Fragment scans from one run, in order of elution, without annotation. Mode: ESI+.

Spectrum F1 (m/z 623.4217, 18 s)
114.092|19%;
158.118|64%;
159.121|6%;
289.212|100%;
290.215|17%

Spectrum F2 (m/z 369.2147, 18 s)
114.092|12%;
158.117|28%;
176.128|81%;
177.132|7%;
194.094|10%;
202.144|25%;
238.120|100%;
239.123|13%;
240.117|25%;
289.212|29%;
290.215|4%;
369.215|21%

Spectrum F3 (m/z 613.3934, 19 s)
114.092|32%;
158.117|96%;
159.121|8%;
289.212|100%;
290.215|14%

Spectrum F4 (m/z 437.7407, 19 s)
98.060|15%;
112.896|22%;
114.092|36%;
126.055|17%;
127.087|100%;
128.090|8%;
129.102|29%;
155.081|71%;
158.117|76%;
176.128|47%;
186.123|12%;
193.097|58%;
194.101|10%;
195.114|8%;
196.878|16%;
202.144|10%;
212.852|44%;
238.120|30%;
240.121|15%;
244.129|25%;
252.134|8%;
283.176|17%;
289.212|43%;
290.216|7%;
360.705|8%;
369.215|16%;
371.212|10%;
380.229|13%

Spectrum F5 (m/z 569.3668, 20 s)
114.092|86%;
115.095|5%;
158.117|81%;
159.121|6%;
176.128|16%;
202.143|5%;
212.852|5%;
245.186|23%;
289.212|100%;
290.215|14%

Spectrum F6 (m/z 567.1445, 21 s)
114.092|28%;
158.118|43%;
176.128|100%;
177.132|8%;
202.144|38%;
203.147|5%;
212.852|4%;
245.186|5%;
289.212|51%;
290.215|6%;
300.120|7%;
431.215|35%;
432.218|7%

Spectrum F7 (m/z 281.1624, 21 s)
114.092|58%;
115.095|4%;
158.118|15%;
245.186|100%;
246.189|14%

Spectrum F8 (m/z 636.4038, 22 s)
114.092|29%;
158.118|84%;
159.121|8%;
176.128|10%;
202.144|4%;
289.212|100%;
290.215|17%

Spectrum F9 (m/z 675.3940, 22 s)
114.092|28%;
158.118|87%;
159.121|8%;
176.128|10%;
202.144|5%;
289.212|100%;
290.215|19%

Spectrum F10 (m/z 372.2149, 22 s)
114.092|30%;
115.095|4%;
132.102|4%;
158.118|31%;
159.121|8%;
167.123|8%;
176.128|65%;
177.132|19%;
178.134|3%;
196.091|11%;
197.094|3%;
202.144|20%;
203.147|8%;
240.117|100%;
241.121|37%;
242.123|4%;
289.212|19%;
290.215|12%;
329.138|5%;
372.215|11%

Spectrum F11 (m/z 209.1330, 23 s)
83.050|9%;
84.081|4%;
87.045|4%;
89.060|3%;
101.060|8%;
111.044|17%;
114.092|100%;
115.095|7%;
129.055|11%;
149.071|13%;
155.070|20%;
158.117|31%;
160.063|4%;
166.110|5%;
167.118|4%;
172.952|13%;
173.081|56%;
174.084|5%;
175.051|3%;
175.087|50%;
176.090|3%;
190.963|6%;
192.077|17%;
193.097|69%;
194.100|4%

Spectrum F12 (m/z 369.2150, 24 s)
114.092|14%;
158.118|31%;
176.128|84%;
177.132|8%;
194.094|11%;
202.144|26%;
238.120|100%;
239.124|14%;
240.117|27%;
289.212|30%;
290.215|5%;
369.215|20%

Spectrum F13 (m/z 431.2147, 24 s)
111.044|5%;
114.092|7%;
155.070|37%;
158.118|19%;
173.081|8%;
176.128|100%;
177.132|10%;
202.144|39%;
203.147|5%;
217.107|6%;
289.212|13%;
300.120|7%;
389.180|4%;
431.214|14%

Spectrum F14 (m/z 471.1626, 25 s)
90.884|1%;
101.894|1%;
114.092|6%;
154.943|1%;
158.117|13%;
167.125|3%;
172.941|1%;
172.954|4%;
176.128|10%;
177.132|2%;
190.966|1%;
201.162|1%;
202.146|2%;
212.855|1%;
238.124|3%;
240.120|3%;
279.966|1%;
289.212|14%;
290.219|1%;
322.975|4%;
369.220|1%;
371.217|1%;
381.108|1%;
471.163|100%

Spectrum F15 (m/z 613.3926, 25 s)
114.092|26%;
158.118|80%;
159.121|7%;
289.212|100%;
290.215|15%

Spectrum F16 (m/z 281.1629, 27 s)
114.092|75%;
115.095|7%;
158.117|15%;
168.138|3%;
193.097|5%;
219.076|8%;
237.087|3%;
245.186|100%;
246.189|15%

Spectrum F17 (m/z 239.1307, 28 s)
84.081|2%;
85.077|2%;
89.060|2%;
106.065|2%;
113.108|36%;
114.092|40%;
114.116|38%;
115.119|3%;
121.076|4%;
124.076|2%;
125.015|20%;
127.012|4%;
136.076|3%;
149.071|6%;
158.117|42%;
161.071|2%;
171.922|2%;
172.952|4%;
193.097|48%;
203.911|2%;
205.097|4%;
215.912|2%;
219.076|3%;
222.123|2%;
223.107|2%;
233.922|2%;
236.103|4%;
239.131|100%

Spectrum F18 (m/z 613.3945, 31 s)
114.092|23%;
158.118|78%;
159.121|6%;
289.212|100%;
290.215|14%

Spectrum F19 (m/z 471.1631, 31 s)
103.077|2%;
109.978|2%;
114.092|4%;
158.120|8%;
176.130|2%;
289.162|2%;
289.215|3%;
471.163|100%

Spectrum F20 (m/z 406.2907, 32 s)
114.092|34%;
115.096|4%;
127.088|5%;
155.072|8%;
158.117|93%;
159.121|10%;
213.123|6%;
289.181|6%;
289.212|100%;
290.215|21%;
389.188|6%

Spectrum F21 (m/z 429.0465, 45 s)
114.092|12%;
155.070|4%;
158.118|20%;
159.035|4%;
185.015|17%;
187.096|9%;
203.023|100%;
204.029|9%;
221.033|64%;
222.036|5%;
282.988|7%;
300.999|17%;
331.070|88%;
332.073|13%;
349.086|4%

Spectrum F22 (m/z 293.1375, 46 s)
84.961|2%;
86.097|1%;
87.045|2%;
103.076|1%;
111.045|1%;
114.092|31%;
115.096|2%;
120.082|1%;
129.886|1%;
149.072|2%;
158.118|12%;
159.122|1%;
160.124|1%;
161.127|2%;
173.083|1%;
183.015|2%;
193.100|1%;
215.118|1%;
222.058|1%;
237.090|4%;
240.067|1%;
249.063|2%;
266.047|1%;
276.032|2%;
276.103|1%;
276.142|1%;
277.104|1%;
293.137|100%

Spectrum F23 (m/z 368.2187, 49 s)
114.092|25%;
115.096|1%;
121.077|2%;
125.016|1%;
132.103|5%;
149.073|4%;
158.120|11%;
175.089|1%;
176.128|20%;
183.015|4%;
193.097|29%;
194.100|4%;
197.032|15%;
202.147|6%;
220.157|3%;
237.126|1%;
238.121|25%;
239.126|2%;
240.981|8%;
241.022|5%;
249.060|6%;
275.044|4%;
289.218|5%;
293.049|8%;
324.197|2%;
337.043|1%;
351.018|4%;
368.218|100%

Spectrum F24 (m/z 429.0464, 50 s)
114.093|5%;
158.118|6%;
159.035|3%;
185.015|19%;
187.099|3%;
203.023|100%;
204.026|8%;
221.033|69%;
222.040|4%;
282.989|7%;
300.999|18%;
331.070|93%;
332.073|14%;
349.086|3%

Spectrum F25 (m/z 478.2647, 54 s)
114.092|3%;
123.092|4%;
155.070|26%;
158.120|11%;
159.034|3%;
173.083|9%;
176.128|63%;
185.015|17%;
186.017|5%;
202.147|7%;
203.023|100%;
204.026|42%;
205.030|3%;
221.033|66%;
222.036|24%;
331.069|71%;
332.073|97%;
333.074|28%;
389.184|3%;
433.207|25%;
434.217|9%;
478.264|17%

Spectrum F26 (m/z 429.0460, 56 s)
114.093|3%;
159.035|4%;
185.012|16%;
203.023|100%;
204.026|9%;
221.033|60%;
222.040|5%;
282.989|7%;
300.998|16%;
331.034|4%;
331.070|79%;
332.074|13%;
349.087|4%

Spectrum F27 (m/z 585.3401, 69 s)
114.092|40%;
123.092|15%;
149.073|5%;
158.118|100%;
159.123|9%;
193.097|21%;
219.076|36%;
220.083|7%;
245.186|8%;
341.160|41%;
342.164|10%;
585.339|31%

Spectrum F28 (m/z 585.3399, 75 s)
114.092|37%;
123.092|11%;
149.071|5%;
158.117|100%;
159.121|9%;
193.097|17%;
219.076|36%;
220.079|5%;
245.186|7%;
341.161|42%;
342.164|10%;
585.339|29%

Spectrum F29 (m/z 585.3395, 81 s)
114.092|40%;
123.092|14%;
149.071|5%;
158.117|100%;
159.121|9%;
193.097|20%;
219.076|35%;
220.079|5%;
245.185|6%;
341.160|43%;
342.163|12%;
585.339|36%

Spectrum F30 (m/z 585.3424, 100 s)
84.081|4%;
114.092|37%;
123.092|14%;
127.087|7%;
129.102|6%;
149.071|6%;
155.081|4%;
158.118|100%;
159.121|9%;
193.097|19%;
219.076|38%;
220.079|5%;
245.186|7%;
341.161|42%;
342.164|11%;
585.340|28%

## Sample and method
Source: Homo sapiens
Mass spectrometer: Q Exactive
Study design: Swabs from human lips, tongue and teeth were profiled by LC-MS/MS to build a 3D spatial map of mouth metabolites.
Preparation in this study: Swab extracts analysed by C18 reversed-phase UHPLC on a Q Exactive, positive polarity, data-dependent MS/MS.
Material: mouth swab
Method: C18 RP-UHPLC, Q Exactive, positive mode
Study: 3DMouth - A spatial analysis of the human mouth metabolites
